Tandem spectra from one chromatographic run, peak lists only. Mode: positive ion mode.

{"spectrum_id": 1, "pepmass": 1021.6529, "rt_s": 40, "x": [107.970, 239.085, 502.727, 528.485, 655.652, 718.964, 721.769, 763.682, 930.177, 943.975, 944.021, 944.961, 945.031, 1012.566], "ab": [41, 51, 37, 49, 28, 38, 44, 36, 27, 100, 48, 39, 31, 37]}

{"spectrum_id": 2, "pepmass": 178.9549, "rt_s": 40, "x": [101.009, 136.110, 156.804, 163.893, 176.981], "ab": [100, 41, 18, 41, 45]}

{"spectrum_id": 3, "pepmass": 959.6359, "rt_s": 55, "x": [159.970, 196.070, 386.871, 414.070, 455.789, 489.918, 506.200, 519.383, 524.977, 573.822, 741.721, 761.693, 800.364, 893.578], "ab": [29, 26, 39, 25, 26, 24, 34, 100, 21, 23, 22, 26, 20, 21]}

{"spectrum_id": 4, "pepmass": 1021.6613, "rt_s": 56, "x": [195.104, 476.570, 495.910, 528.458, 599.798, 661.921, 762.605, 769.215, 829.338, 943.801, 943.995, 944.943, 944.999, 945.973], "ab": [18, 19, 22, 25, 18, 13, 15, 20, 22, 19, 100, 19, 13, 12]}

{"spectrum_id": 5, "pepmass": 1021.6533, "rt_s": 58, "x": [389.958, 476.826, 547.998, 663.761, 735.717, 788.858, 815.588, 868.032, 943.993, 945.008, 945.087, 945.489, 946.983, 1003.922], "ab": [27, 17, 19, 14, 17, 23, 19, 19, 100, 41, 32, 21, 19, 12]}

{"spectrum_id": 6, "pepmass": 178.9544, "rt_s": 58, "x": [100.081, 101.001, 120.060, 134.982, 140.947, 152.955], "ab": [55, 100, 39, 31, 47, 50]}

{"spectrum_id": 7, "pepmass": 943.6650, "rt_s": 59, "x": [158.020, 306.031, 443.944, 507.805, 592.707, 593.710, 664.324, 665.664, 671.325, 679.051, 687.865, 688.701, 811.477, 902.004], "ab": [80, 56, 100, 59, 49, 41, 54, 44, 59, 69, 59, 31, 56, 80]}

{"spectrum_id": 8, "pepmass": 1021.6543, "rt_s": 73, "x": [174.879, 484.387, 495.342, 525.748, 639.723, 642.706, 751.657, 762.753, 767.675, 770.639, 792.914, 835.907, 943.982, 945.008], "ab": [29, 37, 37, 31, 34, 43, 32, 25, 26, 29, 30, 25, 100, 24]}

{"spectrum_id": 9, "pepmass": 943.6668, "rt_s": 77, "x": [175.035, 310.918, 498.488, 607.730, 610.215, 687.020, 698.277, 735.852, 753.886, 762.704, 766.700, 844.747, 879.640, 925.643], "ab": [91, 72, 100, 66, 19, 58, 60, 53, 57, 47, 47, 55, 53, 40]}

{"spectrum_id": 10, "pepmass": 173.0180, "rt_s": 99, "x": [154.928, 156.968], "ab": [64, 100]}

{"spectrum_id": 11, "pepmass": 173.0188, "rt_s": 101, "x": [98.961, 138.956], "ab": [57, 100]}

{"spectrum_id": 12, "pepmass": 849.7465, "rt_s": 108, "x": [306.878, 391.929, 461.877, 512.800, 515.801, 521.699, 550.740, 561.479, 563.967, 658.081, 668.074, 807.989, 808.045, 808.990], "ab": [35, 45, 23, 36, 43, 29, 23, 32, 34, 24, 24, 32, 41, 100]}

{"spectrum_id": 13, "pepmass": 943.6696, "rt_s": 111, "x": [248.124, 401.136, 434.003, 507.168, 513.048, 542.101, 550.965, 576.710, 648.784, 662.410, 724.847, 758.867, 819.634], "ab": [72, 82, 20, 12, 92, 12, 42, 72, 12, 12, 12, 95, 100]}

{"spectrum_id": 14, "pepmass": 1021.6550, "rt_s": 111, "x": [101.003, 107.970, 501.822, 561.526, 670.675, 706.934, 782.804, 787.701, 824.502, 833.832, 885.079, 943.989, 945.996, 946.995], "ab": [39, 45, 20, 34, 17, 23, 17, 22, 23, 20, 50, 100, 37, 18]}

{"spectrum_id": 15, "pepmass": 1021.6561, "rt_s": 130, "x": [556.759, 642.782, 670.685, 703.070, 706.795, 724.675, 743.288, 768.773, 778.971, 793.189, 796.219, 861.651, 943.979, 944.986], "ab": [29, 36, 29, 25, 30, 21, 42, 25, 51, 26, 31, 34, 100, 24]}

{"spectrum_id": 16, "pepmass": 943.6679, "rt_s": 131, "x": [175.124, 187.921, 273.963, 361.801, 436.827, 449.846, 514.820, 561.969, 601.817, 698.817, 722.688, 792.001, 810.989, 902.003], "ab": [75, 42, 10, 100, 69, 60, 73, 10, 73, 33, 52, 35, 83, 31]}

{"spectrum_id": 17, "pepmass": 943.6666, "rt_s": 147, "x": [395.756, 446.914, 449.821, 485.903, 690.153, 880.076, 921.940, 923.669, 926.339], "ab": [71, 100, 87, 13, 13, 66, 39, 79, 26]}

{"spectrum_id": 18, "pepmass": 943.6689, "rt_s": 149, "x": [165.922, 312.968, 337.110, 381.172, 471.715, 483.752, 577.715, 590.950, 645.895, 715.612, 864.593, 895.169, 902.005, 930.554], "ab": [100, 28, 12, 81, 56, 60, 37, 47, 47, 51, 56, 70, 63, 47]}

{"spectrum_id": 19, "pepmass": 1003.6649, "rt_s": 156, "x": [126.980, 407.253, 709.115, 750.408, 753.677, 762.687, 767.961, 771.816, 780.833, 787.772, 906.648, 943.985, 944.190, 945.977], "ab": [44, 37, 25, 39, 25, 31, 31, 34, 23, 22, 42, 100, 28, 40]}

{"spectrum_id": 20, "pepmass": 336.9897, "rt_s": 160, "x": [197.930, 219.025, 254.135, 265.089, 268.098, 278.970, 285.881, 290.920, 295.179], "ab": [94, 90, 80, 100, 51, 18, 37, 71, 84]}

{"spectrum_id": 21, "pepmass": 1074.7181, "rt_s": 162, "x": [154.093, 157.980, 455.682, 597.873, 632.865, 644.635, 789.964, 832.722, 923.046, 944.038, 1044.583], "ab": [100, 11, 5, 26, 21, 34, 18, 29, 29, 16, 20]}

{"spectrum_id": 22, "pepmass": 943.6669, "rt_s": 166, "x": [187.052, 292.841, 434.679, 480.693, 530.771, 557.628, 594.996, 626.742, 633.106, 686.806, 693.687, 749.035, 755.767, 769.607], "ab": [59, 100, 35, 59, 56, 63, 85, 48, 19, 81, 56, 26, 44, 52]}

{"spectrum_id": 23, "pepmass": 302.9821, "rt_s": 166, "x": [98.102, 98.860, 103.052, 104.058, 131.048, 149.063, 150.064, 151.070, 164.983, 200.084, 234.982], "ab": [3, 12, 58, 13, 61, 100, 40, 32, 33, 18, 33]}

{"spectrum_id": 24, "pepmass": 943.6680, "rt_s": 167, "x": [175.995, 347.277, 351.914, 381.833, 487.353, 509.722, 579.773, 615.848, 664.735, 683.732, 705.574, 735.118, 813.758, 824.890], "ab": [100, 50, 95, 97, 41, 28, 50, 67, 47, 90, 53, 17, 79, 59]}

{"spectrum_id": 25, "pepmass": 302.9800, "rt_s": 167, "x": [103.056, 116.091, 131.047, 133.058, 135.048, 149.061, 150.059, 153.073, 165.070, 170.120, 171.011, 196.921, 221.054, 263.908], "ab": [100, 23, 96, 39, 36, 34, 19, 32, 30, 26, 25, 21, 21, 21]}

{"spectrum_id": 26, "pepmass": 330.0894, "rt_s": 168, "x": [163.990, 165.118, 169.181, 175.915, 284.080, 298.894, 312.197, 328.370], "ab": [73, 24, 49, 62, 9, 100, 44, 27]}

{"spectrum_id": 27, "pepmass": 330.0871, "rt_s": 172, "x": [134.937, 142.081, 152.013, 153.056, 180.039, 243.801, 310.830], "ab": [96, 83, 68, 100, 94, 11, 57]}

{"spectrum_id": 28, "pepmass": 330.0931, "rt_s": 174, "x": [96.926, 123.101, 162.097, 210.758, 238.854, 262.033, 266.193, 268.167, 270.892, 284.204], "ab": [54, 75, 92, 69, 46, 100, 31, 36, 75, 41]}

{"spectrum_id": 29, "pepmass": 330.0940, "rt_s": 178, "x": [121.091, 128.064, 153.056, 157.098, 167.088, 183.118, 186.930, 198.129, 252.919, 256.129, 268.836, 276.182, 294.190, 323.337], "ab": [73, 84, 82, 92, 73, 88, 98, 84, 100, 76, 98, 82, 100, 90]}

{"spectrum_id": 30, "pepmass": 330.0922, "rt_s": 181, "x": [104.139, 105.065, 131.090, 154.074, 185.130, 197.058, 199.943, 214.918, 222.254, 228.890, 240.132, 265.161, 294.193, 313.196], "ab": [87, 89, 100, 87, 77, 100, 85, 87, 72, 75, 75, 83, 96, 96]}

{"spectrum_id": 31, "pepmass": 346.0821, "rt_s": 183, "x": [105.033, 109.027, 176.976, 180.994, 191.028, 191.067, 196.913, 202.122, 209.128, 230.277, 245.916, 263.055, 283.188, 310.175], "ab": [42, 30, 30, 35, 30, 37, 28, 32, 29, 37, 26, 29, 26, 100]}

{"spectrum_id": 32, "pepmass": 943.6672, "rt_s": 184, "x": [352.957, 453.816, 471.059, 510.824, 557.807, 577.992, 581.731, 586.984, 650.689, 682.193, 716.832, 754.159], "ab": [76, 45, 65, 88, 76, 53, 84, 71, 80, 10, 86, 100]}

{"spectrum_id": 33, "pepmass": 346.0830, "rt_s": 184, "x": [105.071, 144.076, 162.944, 164.807, 174.896, 195.032, 232.123, 233.116, 252.135, 264.180, 282.184, 292.161, 310.185, 328.201], "ab": [100, 65, 41, 59, 65, 85, 76, 91, 76, 74, 91, 74, 65, 61]}

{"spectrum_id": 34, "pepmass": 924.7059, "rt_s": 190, "x": [321.936, 339.939, 379.193, 433.940, 545.953, 565.960, 677.682, 677.979, 789.990, 790.989, 921.848, 921.870, 922.006, 923.012], "ab": [5, 4, 4, 4, 4, 6, 4, 12, 13, 5, 5, 6, 100, 35]}

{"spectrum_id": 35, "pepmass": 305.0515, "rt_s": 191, "x": [156.886, 231.956, 237.911], "ab": [92, 100, 67]}

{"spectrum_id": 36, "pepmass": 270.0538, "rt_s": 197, "x": [101.949, 112.903, 128.946, 138.969, 156.976, 161.914, 178.071, 179.083, 199.071, 211.075, 211.117, 212.913, 237.116, 237.144], "ab": [71, 40, 41, 63, 55, 45, 45, 100, 73, 41, 78, 47, 43, 44]}

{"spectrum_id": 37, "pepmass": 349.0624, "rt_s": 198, "x": [174.990, 190.047, 275.029, 314.974, 347.193, 347.303], "ab": [21, 53, 53, 63, 63, 100]}

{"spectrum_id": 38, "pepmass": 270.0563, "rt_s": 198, "x": [132.077, 133.037, 133.097, 139.009, 177.084, 178.073, 179.089, 181.069, 191.086, 199.077, 207.082, 209.097, 216.948, 239.119], "ab": [40, 32, 50, 44, 52, 38, 100, 51, 41, 34, 35, 32, 39, 35]}

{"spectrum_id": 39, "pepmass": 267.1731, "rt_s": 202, "x": [97.099, 136.931, 165.066, 168.090, 179.088, 180.098, 181.060, 181.078, 195.082, 209.096, 223.094, 224.044, 239.097, 255.128], "ab": [49, 46, 45, 46, 100, 44, 54, 45, 50, 43, 42, 44, 49, 55]}

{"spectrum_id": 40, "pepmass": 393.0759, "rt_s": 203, "x": [134.993, 149.031, 150.848, 159.854, 168.997, 235.755, 254.863, 260.935, 327.015, 334.148, 347.934, 350.239, 355.380], "ab": [100, 87, 43, 43, 83, 70, 98, 92, 89, 83, 92, 68, 17]}

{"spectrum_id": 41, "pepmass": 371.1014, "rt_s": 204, "x": [103.110, 190.143, 190.179, 223.922, 235.068, 239.082, 239.134, 282.991, 299.855, 346.880], "ab": [58, 100, 19, 62, 25, 67, 79, 54, 25, 65]}

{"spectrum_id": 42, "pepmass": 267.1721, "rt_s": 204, "x": [97.993, 153.066, 159.078, 165.065, 166.086, 178.078, 179.085, 181.064, 190.135, 191.083, 193.075, 207.080, 222.106, 254.113], "ab": [35, 38, 26, 54, 34, 100, 89, 36, 28, 30, 26, 50, 34, 28]}

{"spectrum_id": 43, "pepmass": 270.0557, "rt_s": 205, "x": [152.065, 165.067, 178.078, 179.085, 180.092, 181.066, 194.070, 195.085, 196.089, 207.080, 209.061, 209.099, 222.092, 224.087], "ab": [19, 28, 38, 100, 22, 21, 18, 17, 24, 20, 24, 22, 22, 18]}

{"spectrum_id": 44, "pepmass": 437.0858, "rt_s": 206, "x": [131.159, 146.066, 152.918, 191.893, 225.150, 262.036, 264.885, 290.896, 295.121, 383.873, 403.183, 409.236, 423.715, 430.775], "ab": [31, 96, 55, 90, 39, 45, 39, 53, 100, 71, 92, 45, 47, 59]}

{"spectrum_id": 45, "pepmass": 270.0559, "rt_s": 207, "x": [168.088, 178.078, 179.085, 180.089, 181.064, 190.081, 195.081, 196.087, 207.081, 208.087, 209.057, 211.112, 223.102, 224.078], "ab": [17, 40, 100, 19, 20, 19, 19, 48, 32, 17, 15, 15, 15, 13]}

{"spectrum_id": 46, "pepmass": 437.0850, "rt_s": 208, "x": [179.849, 191.948, 195.029, 197.047, 201.203, 217.931, 262.878, 298.877, 327.271, 329.189, 332.923, 334.879, 341.239, 396.255], "ab": [86, 92, 88, 84, 100, 61, 86, 69, 49, 55, 67, 49, 49, 94]}

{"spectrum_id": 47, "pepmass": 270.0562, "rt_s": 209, "x": [153.068, 165.070, 178.077, 179.085, 180.089, 181.064, 181.099, 182.070, 195.079, 196.086, 207.080, 211.113, 222.092, 224.083], "ab": [13, 15, 54, 100, 13, 33, 12, 11, 16, 30, 28, 11, 12, 15]}

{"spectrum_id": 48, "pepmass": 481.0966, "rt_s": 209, "x": [141.018, 230.930, 266.089, 283.879, 307.108, 331.211, 338.909, 354.697, 374.025, 392.844, 435.692, 462.296, 463.251, 477.717], "ab": [47, 57, 79, 43, 100, 62, 79, 83, 52, 60, 55, 50, 47, 55]}

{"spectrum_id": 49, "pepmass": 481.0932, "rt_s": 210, "x": [188.173, 190.031, 219.114, 315.094, 333.181, 347.878, 364.012, 367.205, 387.145, 389.141, 398.410, 450.793], "ab": [83, 98, 100, 83, 88, 85, 37, 49, 98, 29, 12, 95]}

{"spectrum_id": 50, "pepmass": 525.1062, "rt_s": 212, "x": [132.104, 189.927, 212.881, 261.074, 268.125, 287.907, 310.312, 320.188, 327.963, 341.229, 351.896, 416.057, 505.928, 522.040], "ab": [100, 75, 81, 94, 67, 71, 85, 67, 65, 100, 88, 98, 67, 58]}

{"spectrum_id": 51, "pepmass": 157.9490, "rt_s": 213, "x": [115.062, 115.969, 116.867, 116.927, 124.977, 129.048, 130.068, 138.955, 143.067], "ab": [43, 36, 30, 32, 41, 30, 100, 29, 39]}

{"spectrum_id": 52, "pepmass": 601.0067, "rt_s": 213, "x": [157.943, 160.923, 193.061, 227.111, 263.921, 268.134, 269.130, 269.159, 293.084, 332.063, 361.140, 386.879, 487.841, 581.275], "ab": [23, 25, 25, 26, 23, 100, 23, 24, 25, 22, 21, 22, 24, 29]}

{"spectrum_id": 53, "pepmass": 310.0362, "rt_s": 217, "x": [178.078, 179.086, 180.090, 189.070, 190.077, 207.082, 208.083, 217.066, 218.069, 219.083, 235.076, 236.080, 237.089, 265.087], "ab": [21, 69, 15, 19, 10, 100, 16, 22, 8, 7, 61, 7, 9, 23]}

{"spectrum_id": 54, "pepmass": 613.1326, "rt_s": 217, "x": [186.098, 226.943, 265.926, 270.068, 373.125, 465.730, 486.773, 500.837, 535.196, 568.068], "ab": [84, 89, 47, 31, 62, 78, 93, 60, 100, 67]}

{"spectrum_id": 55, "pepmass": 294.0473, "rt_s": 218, "x": [145.955, 191.087, 199.910, 201.054, 201.077, 202.092, 203.085, 208.073, 233.076, 236.063, 249.090, 250.062, 278.074, 279.096], "ab": [40, 100, 41, 46, 41, 51, 56, 50, 43, 42, 69, 88, 40, 82]}

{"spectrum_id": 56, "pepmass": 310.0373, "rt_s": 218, "x": [178.079, 179.085, 180.090, 189.067, 191.083, 207.080, 208.082, 214.096, 217.066, 235.075, 236.079, 237.087, 265.086, 266.086], "ab": [36, 25, 6, 12, 11, 90, 16, 7, 26, 100, 15, 8, 62, 13]}

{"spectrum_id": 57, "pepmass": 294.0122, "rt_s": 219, "x": [165.071, 190.077, 191.085, 194.073, 202.077, 221.061, 222.071, 249.087, 250.062, 250.086, 251.095, 264.062, 278.078, 279.088], "ab": [45, 52, 100, 51, 22, 33, 45, 23, 34, 32, 25, 24, 63, 39]}

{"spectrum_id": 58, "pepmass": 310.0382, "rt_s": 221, "x": [179.085, 180.088, 189.068, 191.077, 191.100, 202.906, 207.085, 219.061, 221.060, 222.067, 233.064, 235.076, 265.082, 293.090], "ab": [100, 18, 18, 18, 25, 21, 71, 24, 27, 19, 18, 69, 31, 17]}

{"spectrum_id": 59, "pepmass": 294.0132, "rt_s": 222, "x": [137.864, 189.070, 190.075, 191.085, 202.926, 203.096, 219.085, 222.068, 229.094, 236.066, 249.092, 250.087, 279.087, 280.092], "ab": [24, 29, 28, 100, 25, 29, 41, 25, 26, 28, 52, 28, 59, 32]}

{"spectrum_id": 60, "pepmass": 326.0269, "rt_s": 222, "x": [95.881, 179.089, 180.090, 193.065, 195.076, 235.076, 237.084, 258.988, 263.911, 266.117, 292.120, 294.108, 295.113, 308.120], "ab": [34, 71, 26, 25, 25, 100, 26, 28, 27, 41, 25, 43, 28, 36]}

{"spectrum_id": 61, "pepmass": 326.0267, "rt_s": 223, "x": [151.053, 161.016, 165.067, 178.097, 191.083, 206.080, 208.047, 235.072, 236.080, 238.062, 248.030, 251.071, 294.112, 295.122], "ab": [18, 17, 19, 21, 17, 19, 19, 100, 36, 27, 19, 53, 75, 29]}

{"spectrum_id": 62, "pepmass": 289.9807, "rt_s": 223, "x": [115.918, 131.006, 160.986, 173.089, 176.059, 203.074, 232.081, 245.087, 246.091, 247.090, 248.096, 261.070, 275.058, 287.016], "ab": [22, 19, 19, 24, 37, 20, 19, 19, 100, 22, 19, 37, 20, 22]}

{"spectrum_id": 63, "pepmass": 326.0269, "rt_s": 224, "x": [140.919, 145.050, 151.060, 179.052, 185.019, 200.994, 206.826, 235.073, 236.086, 250.100, 251.063, 253.093, 266.121, 294.112], "ab": [56, 54, 44, 67, 44, 49, 48, 99, 73, 44, 52, 46, 59, 100]}

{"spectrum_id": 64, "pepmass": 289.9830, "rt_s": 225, "x": [122.039, 175.791, 176.062, 201.062, 202.063, 205.063, 217.059, 217.083, 240.904, 246.092, 247.092, 247.134, 248.093, 262.084], "ab": [19, 22, 21, 18, 17, 31, 20, 18, 22, 100, 51, 21, 18, 22]}

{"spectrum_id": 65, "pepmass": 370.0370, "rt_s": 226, "x": [95.087, 250.088, 265.047, 265.072, 266.118, 278.070, 294.118, 295.141, 296.131, 296.840, 309.135, 310.109, 325.130, 326.135], "ab": [33, 34, 31, 40, 100, 27, 46, 31, 30, 31, 72, 32, 34, 37]}

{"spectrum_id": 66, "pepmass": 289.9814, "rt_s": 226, "x": [112.954, 120.986, 136.973, 139.923, 148.962, 152.962, 169.067, 189.069, 213.820, 217.080, 232.171, 245.282, 246.089, 249.100], "ab": [23, 28, 24, 29, 22, 24, 21, 22, 23, 27, 22, 35, 100, 20]}

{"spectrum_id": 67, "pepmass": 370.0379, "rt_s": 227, "x": [196.918, 205.928, 248.118, 250.083, 252.098, 266.114, 266.153, 267.135, 276.109, 281.069, 294.112, 297.114, 309.136, 310.103], "ab": [34, 30, 40, 30, 54, 100, 41, 32, 36, 32, 66, 35, 48, 55]}

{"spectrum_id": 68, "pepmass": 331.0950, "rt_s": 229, "x": [131.006, 149.874, 157.066, 158.922, 176.920, 180.825, 214.921, 243.288, 329.196], "ab": [40, 87, 70, 91, 100, 11, 66, 32, 81]}

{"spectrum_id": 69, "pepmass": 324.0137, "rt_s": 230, "x": [152.053, 165.072, 177.074, 188.044, 193.063, 194.066, 220.075, 221.051, 226.900, 249.068, 251.069, 261.054, 279.064, 302.898], "ab": [35, 39, 49, 60, 40, 34, 37, 40, 34, 54, 100, 80, 41, 41]}

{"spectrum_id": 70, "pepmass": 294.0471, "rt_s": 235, "x": [178.075, 189.067, 190.079, 191.086, 192.092, 201.070, 202.076, 203.083, 219.082, 220.084, 230.084, 232.087, 249.092, 250.094], "ab": [25, 27, 32, 100, 22, 13, 16, 18, 61, 23, 18, 12, 89, 29]}

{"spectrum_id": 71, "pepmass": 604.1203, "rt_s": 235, "x": [179.082, 243.118, 261.032, 332.052, 339.136, 341.004, 343.814, 350.895, 354.847, 395.091, 409.901, 440.993, 447.057, 462.797], "ab": [66, 79, 81, 79, 64, 89, 81, 83, 100, 72, 75, 75, 70, 64]}

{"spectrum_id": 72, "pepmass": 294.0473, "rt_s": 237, "x": [165.073, 178.076, 190.076, 191.085, 192.088, 201.067, 202.075, 203.084, 205.065, 219.077, 220.084, 221.064, 249.090, 250.097], "ab": [9, 30, 37, 100, 33, 11, 9, 18, 16, 40, 20, 10, 36, 22]}

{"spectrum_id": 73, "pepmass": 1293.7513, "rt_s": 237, "x": [107.966, 107.984, 135.000, 243.065, 274.099, 329.247, 477.217, 634.769, 781.690, 943.982, 944.985, 945.978, 976.839, 1082.297], "ab": [30, 32, 37, 43, 32, 33, 30, 38, 28, 100, 49, 30, 31, 39]}

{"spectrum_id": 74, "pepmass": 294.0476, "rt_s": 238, "x": [178.081, 189.070, 190.078, 191.085, 201.073, 202.078, 218.068, 219.081, 221.096, 229.077, 231.085, 249.091, 250.096, 277.111], "ab": [15, 18, 39, 100, 13, 15, 14, 61, 11, 14, 12, 55, 18, 13]}

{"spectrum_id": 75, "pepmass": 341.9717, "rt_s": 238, "x": [124.153, 181.213, 183.010, 220.069, 220.238, 232.074, 232.885, 248.061, 260.071, 265.073, 276.076, 278.080, 279.077, 293.105], "ab": [13, 16, 14, 13, 13, 12, 18, 14, 13, 12, 12, 100, 15, 13]}

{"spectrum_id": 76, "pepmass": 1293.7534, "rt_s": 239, "x": [115.943, 192.945, 373.195, 374.757, 379.119, 391.211, 588.668, 794.676, 852.719, 887.715, 943.985, 945.009, 946.024, 965.315], "ab": [30, 30, 78, 30, 31, 30, 35, 32, 30, 34, 100, 45, 35, 33]}

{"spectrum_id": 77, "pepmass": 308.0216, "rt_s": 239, "x": [105.897, 152.075, 193.185, 221.080, 236.082, 249.084, 250.257, 260.065, 267.099, 277.079, 277.931, 278.081, 279.082, 293.103], "ab": [17, 20, 14, 15, 16, 16, 14, 17, 20, 14, 16, 100, 27, 42]}

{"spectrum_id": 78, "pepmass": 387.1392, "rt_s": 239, "x": [114.934, 152.962, 153.026, 178.124, 205.131, 206.128, 209.088, 210.105, 223.142, 369.118, 385.279], "ab": [11, 12, 10, 36, 100, 10, 15, 11, 11, 9, 9]}

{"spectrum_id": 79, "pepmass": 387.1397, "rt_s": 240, "x": [121.026, 134.866, 152.925, 178.123, 179.129, 185.135, 196.129, 204.944, 204.990, 205.129, 205.877, 215.149, 232.866, 285.992], "ab": [12, 11, 14, 11, 13, 8, 9, 10, 9, 100, 11, 10, 7, 10]}

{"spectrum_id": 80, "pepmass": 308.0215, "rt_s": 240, "x": [161.102, 170.036, 174.993, 211.139, 220.079, 222.089, 248.073, 255.899, 277.073, 278.080, 279.088, 280.103, 293.103, 294.110], "ab": [5, 5, 5, 4, 20, 7, 8, 5, 9, 100, 21, 5, 36, 9]}

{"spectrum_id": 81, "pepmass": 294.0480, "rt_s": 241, "x": [189.071, 190.076, 191.086, 192.087, 203.085, 219.079, 220.085, 246.092, 249.091, 250.097, 276.102, 277.109, 278.111, 292.130], "ab": [19, 34, 100, 14, 16, 49, 13, 15, 82, 27, 24, 100, 19, 14]}

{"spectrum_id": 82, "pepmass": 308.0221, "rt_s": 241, "x": [97.993, 133.110, 138.058, 171.118, 201.076, 207.075, 217.908, 220.071, 277.072, 278.081, 279.080, 280.079, 293.108, 294.111], "ab": [16, 16, 15, 19, 16, 17, 15, 73, 16, 100, 17, 16, 78, 35]}

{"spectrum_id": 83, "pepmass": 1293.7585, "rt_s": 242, "x": [176.069, 197.100, 309.162, 373.198, 379.224, 441.875, 458.150, 722.256, 724.611, 807.995, 829.682, 942.577, 943.997, 944.990], "ab": [9, 11, 8, 12, 8, 13, 11, 9, 9, 9, 11, 8, 100, 12]}

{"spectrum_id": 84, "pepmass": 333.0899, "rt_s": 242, "x": [105.070, 107.088, 117.073, 143.085, 145.099, 146.107, 149.098, 155.081, 158.105, 176.830, 197.100, 202.091, 217.124, 218.090], "ab": [49, 43, 41, 54, 100, 39, 46, 41, 43, 38, 38, 39, 46, 39]}

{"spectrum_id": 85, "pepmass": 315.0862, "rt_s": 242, "x": [105.072, 107.085, 112.842, 115.056, 116.062, 129.069, 135.120, 137.094, 141.075, 142.079, 143.088, 153.068, 155.086, 189.094], "ab": [83, 73, 54, 77, 49, 49, 71, 53, 100, 92, 73, 55, 70, 57]}

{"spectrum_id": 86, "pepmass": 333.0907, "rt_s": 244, "x": [103.054, 115.058, 119.087, 131.084, 147.120, 153.068, 161.125, 163.069, 167.094, 172.083, 175.146, 187.145, 241.136, 272.145], "ab": [62, 36, 100, 56, 55, 38, 37, 39, 43, 40, 36, 48, 39, 37]}

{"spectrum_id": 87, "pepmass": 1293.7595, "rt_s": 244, "x": [123.938, 139.909, 373.195, 511.908, 562.834, 592.848, 621.174, 793.168, 805.299, 854.796, 943.986, 945.001, 990.598, 1047.590], "ab": [13, 13, 24, 12, 11, 11, 11, 12, 14, 11, 100, 27, 12, 13]}

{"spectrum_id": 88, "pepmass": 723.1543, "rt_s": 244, "x": [191.835, 256.967, 321.218, 351.153, 373.208, 374.210, 426.445, 431.002, 442.834, 454.795, 455.874, 457.507, 513.829, 659.839], "ab": [57, 43, 42, 38, 100, 41, 39, 48, 43, 37, 41, 50, 40, 35]}

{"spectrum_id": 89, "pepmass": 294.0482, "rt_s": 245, "x": [165.068, 178.078, 189.071, 190.077, 191.085, 192.090, 202.077, 203.085, 205.065, 218.075, 219.079, 229.075, 249.091, 250.095], "ab": [9, 18, 17, 34, 100, 20, 24, 10, 9, 9, 57, 8, 55, 14]}

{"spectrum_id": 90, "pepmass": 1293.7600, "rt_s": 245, "x": [248.868, 259.077, 374.204, 391.216, 420.314, 578.973, 812.634, 840.892, 850.691, 943.985, 944.998, 947.006, 948.066, 1077.738], "ab": [14, 21, 13, 12, 13, 13, 14, 13, 15, 100, 44, 12, 17, 12]}

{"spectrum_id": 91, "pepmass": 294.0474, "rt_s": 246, "x": [165.069, 178.078, 189.069, 190.078, 191.085, 192.090, 201.069, 202.077, 205.065, 219.081, 220.084, 229.077, 249.091, 250.090], "ab": [9, 16, 17, 42, 100, 21, 18, 19, 8, 33, 11, 10, 46, 11]}

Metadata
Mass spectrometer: maXis
Extract: methanol
Run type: standard
Method: Bruker maXis qTOF, C18, positive ESI, data-dependent MS/MS
Material: HETISINE
Data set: Pretwick Phytochemical Library (NIH)
Accession: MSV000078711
